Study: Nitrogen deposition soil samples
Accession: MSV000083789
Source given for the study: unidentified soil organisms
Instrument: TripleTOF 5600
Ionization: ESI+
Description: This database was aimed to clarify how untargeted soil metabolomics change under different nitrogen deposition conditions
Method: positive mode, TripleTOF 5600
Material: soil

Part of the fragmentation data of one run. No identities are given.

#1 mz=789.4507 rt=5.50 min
105.070 20
121.064 7
267.122 8
387.179 100
404.206 33

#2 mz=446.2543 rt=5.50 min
60.083 84
69.036 10
81.033 5
105.071 100
121.063 35
129.055 7
131.082 4
267.117 6
387.176 42
446.250 39

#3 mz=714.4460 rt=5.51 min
85.069 7
105.071 15
157.086 7
177.055 14
257.186 8
292.235 4
293.231 13
296.264 29
310.248 18
328.246 14
387.175 100
404.189 16
714.438 42

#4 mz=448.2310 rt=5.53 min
105.070 100
121.065 34
122.096 7
129.056 15
387.173 39
389.191 13

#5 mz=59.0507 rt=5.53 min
42.013 11
42.890 4
43.021 100
59.052 8

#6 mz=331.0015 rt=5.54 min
80.974 7
92.056 11
98.984 100
105.071 15
106.073 10
107.048 6
108.053 9
121.066 5
133.066 19
134.072 9
145.062 6
148.124 4
163.073 21
164.080 12
174.989 8
252.987 4
277.222 4
278.215 4
296.258 9

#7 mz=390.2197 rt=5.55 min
91.055 15
101.058 7
105.071 25
107.043 5
107.053 12
121.062 19
129.056 5
133.066 21
147.085 30
155.069 25
173.079 40
181.089 9
355.066 4
355.081 13
373.188 100

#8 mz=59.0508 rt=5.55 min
42.012 6
43.021 100

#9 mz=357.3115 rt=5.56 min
46.068 31
73.047 10
91.053 17
109.107 24
131.083 13
149.141 9
151.115 5
153.095 34
161.130 15
177.161 5
276.228 19
277.215 100
294.246 40
295.227 47
322.252 14

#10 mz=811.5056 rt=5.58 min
198.127 17
227.159 14
298.212 21
326.222 27
345.206 17
354.216 100
369.239 6
425.127 13
458.294 39
467.295 20
467.317 13
538.349 11
651.402 23
651.414 39
722.451 24
722.489 8

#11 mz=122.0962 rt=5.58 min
41.040 3
41.049 4
44.062 4
51.025 6
53.039 8
54.038 3
65.041 4
66.046 7
77.039 32
78.037 2
79.055 51
80.047 6
81.070 6
91.051 3
106.064 40
107.072 23
120.079 14
122.095 100

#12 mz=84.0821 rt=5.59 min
41.042 33
42.037 100
43.057 11
57.935 5

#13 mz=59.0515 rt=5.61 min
41.042 21
42.013 4
43.021 100
44.029 6
53.004 6
59.051 24

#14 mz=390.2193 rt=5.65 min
77.038 5
91.053 30
103.055 5
105.073 27
107.045 16
111.042 17
121.061 12
133.063 54
145.063 19
155.070 69
163.073 37
173.078 100
227.119 16
267.001 26
373.190 46
373.207 30

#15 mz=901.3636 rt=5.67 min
195.063 6
367.140 3
453.168 5
883.466 7
901.357 100

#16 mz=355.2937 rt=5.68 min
73.047 45
79.052 10
81.072 21
91.054 33
95.085 11
119.087 13
155.105 22
197.053 16
239.169 9
250.969 28
250.978 9
266.993 38
275.190 39
292.226 100
293.209 60
293.219 20
337.089 43

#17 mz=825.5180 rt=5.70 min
156.076 20
340.260 19
368.223 45
439.270 33
458.307 45
524.346 12
665.420 14
665.451 27
736.460 100
736.483 86

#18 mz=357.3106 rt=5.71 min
46.067 33
67.055 35
79.059 11
93.072 12
95.050 25
95.082 4
105.067 20
109.101 4
113.096 14
125.096 34
133.099 15
135.116 5
145.104 5
165.131 22
170.115 17
277.215 100
294.242 66
295.219 55
295.233 44

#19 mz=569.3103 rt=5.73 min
88.077 4
102.094 6
274.272 13
318.298 14
523.137 26
569.312 100

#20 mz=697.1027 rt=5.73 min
169.061 100
207.059 8
211.097 12
232.099 65
233.106 37
268.100 9
268.107 20
268.116 7
274.278 26
284.103 56
318.297 7
348.045 20
383.141 70
384.309 16
401.162 27
465.102 23
551.201 47
551.224 31
615.128 69
615.151 86
615.174 17
633.146 47
679.197 42
679.385 21
697.105 67

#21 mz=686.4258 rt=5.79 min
86.095 4
128.083 5
179.069 6
183.102 2
185.167 4
200.133 6
213.155 13
248.146 2
272.253 11
272.265 2
274.257 10
274.273 23
274.286 7
275.279 12
282.258 2
327.199 5
344.118 3
356.077 21
375.210 9
423.264 32
522.336 3
570.323 11
587.367 7
641.395 7
651.381 11
686.430 100

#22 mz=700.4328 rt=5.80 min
120.080 3
242.154 3
256.164 3
274.273 14
275.293 3
290.151 8
312.230 4
332.221 3
341.226 3
389.205 3
389.225 5
403.221 5
403.238 3
443.279 4
542.326 4
542.353 4
569.324 5
575.405 4
587.309 3
587.342 6
601.375 5
654.445 2
655.430 11
665.374 4
672.428 10
672.450 7
682.391 5
700.433 100

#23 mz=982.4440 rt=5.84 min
69.037 2
155.071 10
171.112 1
173.085 2
199.177 2
241.104 5
259.118 7
327.136 4
345.153 8
363.165 2
413.186 3
431.158 1
431.185 9
449.207 3
517.218 3
517.237 4
524.390 4
567.418 2
603.280 9
825.564 7
825.592 4
879.378 4
965.399 7
965.452 19
982.443 100

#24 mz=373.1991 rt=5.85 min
46.072 6
57.034 6
60.085 10
73.047 15
75.041 8
105.070 8
107.051 100
117.072 7
133.062 27
145.063 15
145.072 7
163.075 96
173.081 17
181.084 33
181.097 8
252.968 18
268.987 10
268.998 7
309.198 14
357.067 39

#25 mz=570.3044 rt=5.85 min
107.054 25
121.063 14
133.063 53
163.076 25
181.085 4
181.100 8
223.118 9
223.129 5
230.251 100
259.150 15
343.144 6
529.336 7
535.266 21

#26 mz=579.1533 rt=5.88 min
274.087 72
361.120 12
361.136 21
389.127 30
389.136 61
390.107 4
413.140 4
484.305 5
507.161 37
507.186 20
535.178 30
579.147 100

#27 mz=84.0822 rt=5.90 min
41.028 5
41.043 31
42.038 100
43.058 19
57.936 4

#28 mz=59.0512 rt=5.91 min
42.013 17
43.021 100

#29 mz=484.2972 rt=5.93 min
242.240 18
290.268 100
301.148 8
484.291 24

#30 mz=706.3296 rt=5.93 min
69.036 10
155.070 37
230.252 5
241.107 31
290.270 100
327.147 6
334.239 27
334.296 21
395.157 4
395.192 13
565.213 5
625.363 11
689.305 8
689.329 8

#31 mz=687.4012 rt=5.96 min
197.125 4
215.142 6
253.189 4
261.164 4
290.266 4
310.216 5
312.150 4
390.204 12
409.262 5
416.220 5
455.257 7
458.267 3
522.323 4
522.338 14
529.290 5
529.314 4
556.291 5
571.351 4
574.321 6
588.319 4
642.386 10
651.374 4
659.398 23
659.424 7
669.366 4
669.415 13
670.404 8
687.406 100

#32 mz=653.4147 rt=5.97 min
86.101 5
120.082 9
181.132 22
209.132 22
209.142 8
290.281 9
322.216 96
338.266 15
393.289 11
409.284 17
421.287 79
437.186 100
437.205 83
506.352 6
617.387 48
617.414 79
635.397 7

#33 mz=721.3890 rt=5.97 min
86.094 9
119.091 4
307.188 12
332.204 19
345.183 13
355.170 3
372.185 7
411.174 14
415.215 3
416.220 10
424.204 17
437.187 51
437.201 7
443.226 27
499.178 11
608.302 13
693.373 18
703.368 11
703.426 18
709.370 14
721.400 100

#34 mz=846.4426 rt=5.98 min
119.086 23
135.081 7
281.138 8
415.211 100
416.213 17
432.237 23

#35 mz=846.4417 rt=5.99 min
119.086 25
135.081 10
281.138 12
415.209 100
416.216 13
432.236 24

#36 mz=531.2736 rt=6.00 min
119.086 100
133.065 14
263.129 9
531.272 20

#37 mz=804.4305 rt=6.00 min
119.086 34
135.081 7
281.138 5
390.229 6
415.211 100
432.235 22

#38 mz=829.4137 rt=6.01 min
119.086 63
133.065 7
135.081 11
263.129 5
281.138 9
295.119 4
307.113 5
397.197 12
411.176 6
415.211 77
437.197 6
516.167 5
531.270 100

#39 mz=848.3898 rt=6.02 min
119.086 43
120.089 17
135.081 11
136.084 4
281.137 9
282.139 7
415.210 70
416.214 100
417.217 79
432.237 14
433.240 24
434.180 5
434.242 15

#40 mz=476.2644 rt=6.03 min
91.058 4
107.088 11
119.086 100
129.052 5
135.080 26
281.143 12
415.210 44
476.261 6

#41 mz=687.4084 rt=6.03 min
86.100 20
213.162 17
229.117 20
247.146 20
261.139 42
273.160 37
277.117 62
312.223 25
319.092 17
328.188 17
358.175 18
360.216 24
376.186 73
411.274 19
437.188 49
483.166 26
494.345 21
522.336 37
529.293 32
543.302 33
570.328 50
574.325 28
585.210 17
585.258 45
588.335 65
641.417 18
659.388 48
669.404 100

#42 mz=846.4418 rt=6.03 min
119.086 23
135.081 8
281.139 10
415.210 100
432.237 24

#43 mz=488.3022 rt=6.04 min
74.098 100
119.084 15
219.105 9
325.184 5
415.209 8
453.283 4
471.334 8

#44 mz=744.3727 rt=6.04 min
119.086 31
135.080 9
281.137 9
415.211 100
416.212 4
432.236 27

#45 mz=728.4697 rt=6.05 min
119.086 49
135.081 16
233.222 5
261.223 26
278.238 5
278.255 17
279.232 49
281.139 5
296.256 100
314.165 5
314.173 9
314.274 66
415.209 86
416.227 8
430.327 6
432.238 8
437.207 8
692.402 5
693.408 8
710.417 23
728.472 11

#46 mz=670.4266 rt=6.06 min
107.088 6
119.086 53
135.079 15
195.114 5
239.146 6
256.108 6
256.227 42
393.271 12
415.212 80
438.191 4
453.142 5
453.166 25
454.162 6
499.160 100
506.332 9
581.408 4
610.162 4
617.397 8
635.410 6
653.388 6
653.416 11
670.420 10

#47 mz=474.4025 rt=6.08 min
60.084 8
69.071 2
81.069 3
91.055 3
93.070 3
119.086 46
129.055 3
135.081 7
144.113 7
157.100 2
187.157 2
195.038 2
205.085 3
215.146 2
280.232 7
281.136 2
325.148 3
338.277 4
338.285 2
411.153 2
415.209 19
421.291 2
438.316 3
439.280 6
474.403 100

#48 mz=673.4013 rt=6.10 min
80.049 16
86.100 17
107.049 19
185.174 12
275.112 20
294.169 21
332.206 17
364.288 79
376.196 12
395.164 6
395.188 100
437.205 19
506.320 7
507.333 14
508.335 66
513.373 14
514.303 21
515.292 14
637.349 8
645.414 39
655.365 23
655.393 51
655.412 47
673.406 99

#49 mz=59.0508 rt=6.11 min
42.013 10
43.022 100
59.051 15

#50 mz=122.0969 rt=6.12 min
40.030 3
41.040 4
51.029 6
53.039 6
65.038 2
66.047 10
77.040 37
78.035 4
79.054 39
80.049 6
81.070 3
81.079 3
89.039 4
93.058 5
104.049 4
106.066 35
107.072 11
120.080 21
122.094 100

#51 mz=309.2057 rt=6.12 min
43.022 12
79.053 21
81.073 18
91.056 4
109.104 5
117.072 2
123.045 10
169.101 3
291.200 51
309.204 100
